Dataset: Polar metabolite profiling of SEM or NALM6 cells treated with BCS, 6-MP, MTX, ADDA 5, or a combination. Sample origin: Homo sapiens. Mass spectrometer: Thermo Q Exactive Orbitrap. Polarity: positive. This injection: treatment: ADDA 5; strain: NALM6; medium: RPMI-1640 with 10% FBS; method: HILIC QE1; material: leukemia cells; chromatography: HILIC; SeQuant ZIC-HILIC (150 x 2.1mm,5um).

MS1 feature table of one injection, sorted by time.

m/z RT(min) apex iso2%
251.185 14.18 9.9e4 -
120.102 14.18 8.5e4 -
150.127 14.18 8.4e4 -
358.367 14.18 8.3e4 -
191.164 14.18 8.0e4 -
158.044 14.18 7.6e4 -
449.336 14.18 7.5e4 -
70.065 14.18 7.3e4 -
305.141 14.18 7.2e4 -
187.131 14.18 6.9e4 -
229.091 14.18 6.5e4 -
112.075 14.18 6.4e4 -
146.044 14.18 6.0e4 -
362.156 14.18 5.7e4 -
428.036 14.18 5.7e4 -
218.186 14.18 5.4e4 -
136.075 14.18 4.8e4 -
200.128 14.18 4.7e4 -
143.081 14.18 4.6e4 -
100.075 14.18 4.4e4 -
155.106 14.18 4.3e4 -
157.108 14.18 4.3e4 -
216.086 14.18 4.0e4 -
253.096 14.18 4.0e4 -
227.102 14.18 3.9e4 -
145.170 14.18 3.9e4 -
215.102 14.18 3.9e4 -
330.336 14.18 3.8e4 -
445.176 14.18 3.8e4 -
260.185 14.18 3.7e4 -
368.164 14.18 3.6e4 -
268.103 14.18 3.5e4 -
205.060 14.18 3.4e4 -
255.100 14.18 3.4e4 -
192.138 14.18 3.3e4 -
161.096 14.18 3.3e4 -
298.127 14.18 3.2e4 -
198.017 14.18 3.0e4 -
102.127 14.21 2.9e5 -
176.139 14.21 2.8e5 -
72.081 14.21 2.7e5 -
119.085 14.21 2.5e5 -
115.123 14.21 1.6e5 -
89.107 14.21 1.5e5 -
302.244 14.21 9.6e4 -
116.107 14.21 9.4e4 -
117.113 14.21 7.0e4 -
172.024 14.21 6.0e4 -
239.012 14.21 5.0e4 -
221.055 14.21 4.4e4 -
156.102 14.21 4.0e4 -
201.123 14.21 3.9e4 -
172.169 14.21 3.6e4 -
122.060 14.21 3.6e4 -
179.027 14.21 3.5e4 -
97.076 14.21 3.4e4 -
364.023 14.21 3.3e4 -
378.968 14.21 3.3e4 -
226.159 14.21 3.2e4 -
180.109 14.21 3.1e4 -
161.082 14.23 3.7e4 -
242.065 14.23 3.0e4 -
125.084 14.26 6.1e5 -
124.049 14.26 1.3e5 -
166.013 14.26 4.8e4 -
84.064 14.26 3.2e4 -
112.087 14.29 3.5e4 -
723.973 14.32 4.4e4 -
82.014 14.32 3.0e4 -
119.085 14.34 1.7e5 -
199.015 14.34 3.7e4 -
125.084 14.45 6.0e5 -
709.932 14.45 3.9e4 -
101.071 14.48 4.5e5 -
85.076 14.48 2.0e5 -
117.066 14.48 8.8e4 -
99.055 14.48 8.8e4 -
103.086 14.48 8.3e4 -
124.098 14.48 5.7e4 -
100.039 14.48 4.9e4 -
88.021 14.48 4.8e4 -
133.060 14.48 4.1e4 -
99.068 14.48 4.0e4 -
153.090 14.48 3.9e4 -
198.017 14.48 3.5e4 -
186.039 14.48 3.3e4 -
117.138 14.51 3.6e4 -
87.091 14.51 3.2e4 -
85.039 14.54 5.5e5 -
115.050 14.54 1.2e5 -
84.055 14.54 4.7e4 -
322.076 14.54 4.5e4 -
97.039 14.54 4.1e4 -
140.045 14.54 3.5e4 -
206.044 14.54 3.2e4 -
124.091 14.56 4.4e5 -
72.068 14.56 3.2e5 -
124.096 14.56 1.0e5 -
124.099 14.56 5.9e4 -
315.174 14.56 3.0e4 -
